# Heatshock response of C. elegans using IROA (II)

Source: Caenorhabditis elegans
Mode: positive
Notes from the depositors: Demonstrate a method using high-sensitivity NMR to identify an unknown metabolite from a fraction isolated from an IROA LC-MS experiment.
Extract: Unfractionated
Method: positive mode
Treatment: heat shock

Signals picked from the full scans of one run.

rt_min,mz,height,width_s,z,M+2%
1.66,70.013,1.2e6,11,-,-
1.66,274.223,9.8e5,4,-,-
1.66,112.051,6.7e5,10,-,-
1.66,116.064,6.1e5,13,-,-
1.68,205.126,7.6e6,6,-,-
1.68,211.147,7.5e6,6,-,-
1.68,113.035,7.3e6,6,-,-
1.68,217.119,5.2e6,5,-,-
1.68,195.029,5.2e6,5,-,-
1.68,330.105,4.5e6,4,-,-
1.68,158.070,3.6e6,4,-,-
1.68,175.041,3.4e6,10,-,-
1.68,178.052,3.2e6,6,-,-
1.68,224.142,2.7e6,5,-,-
1.68,206.130,2.3e6,6,-,-
1.68,218.122,2.1e6,8,-,-
1.68,116.045,2.1e6,5,-,-
1.68,223.138,1.7e6,5,-,-
1.68,194.026,1.4e6,5,-,-
1.68,219.125,1.4e6,5,-,-
1.68,251.981,1.2e6,5,-,-
1.68,312.136,1.1e6,9,-,-
1.68,143.118,9.0e5,12,-,-
1.68,115.041,8.3e5,5,-,-
1.68,227.161,8.2e5,4,-,-
1.68,278.236,7.6e5,4,-,-
1.68,222.135,7.1e5,4,-,-
1.70,220.148,5.2e6,5,-,-
1.70,126.045,5.1e6,5,-,-
1.70,190.013,4.7e6,5,-,-
1.70,222.155,3.9e6,5,-,-
1.70,226.169,3.2e6,5,-,-
1.70,221.152,2.9e6,5,-,-
1.70,107.063,2.8e6,5,-,-
1.70,210.143,2.6e6,6,-,-
1.70,200.972,2.0e6,81,-,-
1.70,228.175,1.7e6,4,-,-
1.70,105.056,1.7e6,4,-,-
1.70,209.140,1.5e6,6,-,-
1.70,227.172,1.4e6,5,-,-
1.70,143.959,1.4e6,79,-,-
1.70,191.016,1.2e6,5,-,-
1.70,172.977,1.0e6,18,-,-
1.70,207.133,8.2e5,4,-,-
1.70,145.955,7.1e5,29,-,-
1.70,208.137,6.8e5,5,-,-
1.71,108.066,9.0e6,5,-,-
1.71,104.053,6.5e6,5,-,-
1.71,222.146,5.8e6,7,-,-
1.71,152.065,4.9e6,5,-,-
1.71,134.035,4.4e6,5,1,28
1.71,220.140,4.0e6,7,-,-
1.71,177.057,2.0e6,4,-,-
1.71,131.057,1.9e6,4,-,-
1.71,221.143,1.8e6,8,-,-
1.71,172.040,1.5e6,4,-,-
1.71,179.000,1.4e6,80,-,-
1.71,144.066,1.2e6,5,-,-
1.73,132.064,2.0e6,6,-,-
1.73,291.105,1.6e6,5,-,-
1.73,70.013,1.6e6,10,-,-
1.73,140.962,1.3e6,40,-,-
1.73,142.134,1.2e6,4,-,-
1.73,160.973,6.5e5,31,-,-
1.75,148.043,2.2e6,7,-,-
1.75,151.053,2.0e6,7,-,-
1.75,187.144,1.5e6,9,-,-
1.75,150.050,8.9e5,7,-,-
1.75,188.092,8.6e5,7,-,-
1.75,196.119,7.2e5,6,-,-
1.75,195.115,5.3e5,5,-,-
1.77,171.026,8.8e6,5,-,-
1.77,137.119,8.3e6,4,-,-
1.77,123.103,7.7e6,50,-,-
1.77,136.051,7.4e6,4,-,-
1.77,290.154,7.0e6,4,1,-
1.77,299.184,6.9e6,4,-,-
1.77,300.188,6.7e6,4,-,-
1.77,176.043,5.3e6,4,-,-
1.77,298.181,4.7e6,4,-,-
1.77,132.037,3.7e6,3,1,-
1.77,136.115,3.0e6,4,-,-
1.77,297.177,2.7e6,4,-,-
1.77,338.144,2.6e6,5,1,14
1.77,172.030,2.3e6,3,1,-
1.77,316.162,2.3e6,4,-,-
1.77,85.028,2.0e6,5,-,-
1.77,248.969,1.9e6,8,1,-
1.77,296.174,1.4e6,4,-,-
1.77,311.133,1.3e6,5,-,-
1.77,149.045,1.3e6,7,-,-
1.77,166.071,1.2e6,4,-,-
1.77,317.165,1.0e6,4,-,-
1.77,89.042,1.0e6,5,-,-
1.77,347.174,9.7e5,5,-,-
1.77,253.986,9.3e5,8,-,-
1.77,123.518,7.4e5,8,-,-
1.77,249.007,7.3e5,8,-,-
1.77,326.195,7.3e5,4,-,-
1.77,349.181,7.1e5,5,-,-
1.77,327.198,6.7e5,4,-,-
1.77,324.189,6.3e5,4,-,-
1.77,225.980,6.2e5,8,-,-
1.77,321.166,6.2e5,4,-,-
1.77,346.170,6.0e5,5,-,-
1.77,356.018,6.0e5,5,-,-
1.77,170.085,5.7e5,8,-,-
1.77,322.181,5.3e5,4,-,-
1.79,74.079,3.3e6,5,-,-
1.79,70.065,2.7e6,5,-,-
1.79,124.101,1.6e6,4,-,-
1.79,124.603,1.3e6,5,-,-
1.79,295.207,1.2e6,5,-,-
1.79,73.075,1.1e6,4,-,-
1.79,122.095,1.1e6,5,-,-
1.79,354.117,9.9e5,7,-,-
1.79,125.106,9.5e5,9,-,-
1.79,148.107,9.4e5,5,-,-
1.79,205.002,9.3e5,9,-,-
1.79,122.596,9.2e5,4,-,-
1.79,293.200,9.1e5,5,-,-
1.79,147.104,8.3e5,3,-,-
1.79,348.177,7.7e5,5,-,-
1.79,125.606,7.7e5,4,-,-
1.79,71.069,7.0e5,5,-,-
1.79,85.065,6.9e5,7,-,-
1.79,145.097,6.1e5,4,-,-
1.79,345.167,5.6e5,4,-,-
1.81,221.133,6.9e6,5,-,-
1.81,212.103,6.6e6,7,-,-
1.81,220.130,3.6e6,4,-,-
1.81,213.106,3.0e6,7,1,-
1.81,219.127,1.2e6,4,-,-
1.81,152.068,1.1e6,4,-,-
1.82,133.116,2.9e6,4,1,-
1.82,131.109,2.3e6,4,-,-
1.82,176.055,1.8e6,4,-,-
1.82,158.045,1.7e6,4,-,-
1.82,135.122,1.7e6,5,-,-
1.82,130.105,1.3e6,5,-,-
1.82,198.037,1.2e6,4,-,-
1.82,182.076,1.1e6,3,-,-
1.82,130.108,8.2e5,4,-,-
1.82,117.055,8.1e5,9,-,-
1.84,204.142,8.8e6,5,-,-
1.84,211.166,7.4e6,5,-,-
1.84,210.163,4.4e6,5,-,-
1.84,205.146,3.6e6,5,1,21
1.84,209.159,2.7e6,5,-,-
1.84,208.156,1.6e6,5,-,-
1.84,157.047,8.8e5,5,-,-
1.86,100.095,8.5e6,5,1,-
1.86,104.108,6.3e6,5,1,-
1.86,102.102,3.3e6,5,-,-
1.86,132.113,1.0e6,41,-,-
1.86,138.066,7.4e5,4,-,-
1.88,339.187,9.0e5,5,-,-
1.88,220.120,8.0e5,7,-,-
1.88,222.127,6.7e5,4,-,-
1.88,341.192,6.5e5,5,-,-
1.90,136.062,6.6e6,5,-,-
1.90,141.079,6.4e6,5,-,-
1.90,354.091,5.5e6,5,-,-
1.90,353.087,4.5e6,5,-,-
1.90,258.110,3.1e6,5,-,-
1.90,705.167,2.2e6,3,-,-
1.90,140.075,2.1e6,5,-,-
1.90,184.073,2.0e6,5,-,-
1.90,370.052,2.0e6,7,-,-
1.90,137.065,1.9e6,5,-,-
1.90,266.137,1.9e6,4,-,-
1.90,338.182,1.9e6,5,-,-
1.90,352.084,1.9e6,4,-,-
1.90,359.100,1.6e6,4,-,-
1.90,380.086,1.5e6,5,-,-
1.90,360.108,1.5e6,4,-,-
1.90,259.114,1.3e6,5,-,-
1.90,265.134,1.3e6,5,-,-
1.90,148.152,1.3e6,4,-,-
1.90,189.090,1.3e6,5,-,-
1.90,379.082,1.1e6,5,-,-
1.90,222.012,1.1e6,6,-,-
1.90,227.028,1.0e6,4,-,-
1.90,371.056,1.0e6,7,-,-
1.90,153.169,8.9e5,4,-,-
1.90,216.106,7.1e5,4,-,-
1.90,223.031,7.0e5,4,-,-
1.90,215.103,6.9e5,7,-,-
1.90,264.130,6.7e5,5,-,-
1.90,219.042,6.7e5,7,-,-
1.90,218.113,6.4e5,5,-,-
1.90,188.087,6.3e5,5,-,-
1.90,221.123,5.9e5,5,-,-
1.90,222.514,5.7e5,4,-,-
1.90,226.527,5.4e5,4,-,-
1.90,412.023,5.4e5,6,-,-
1.91,184.145,1.4e6,6,-,-
1.91,191.168,1.3e6,6,-,-
1.91,214.026,1.2e6,7,2,-
1.91,186.151,1.1e6,4,-,-
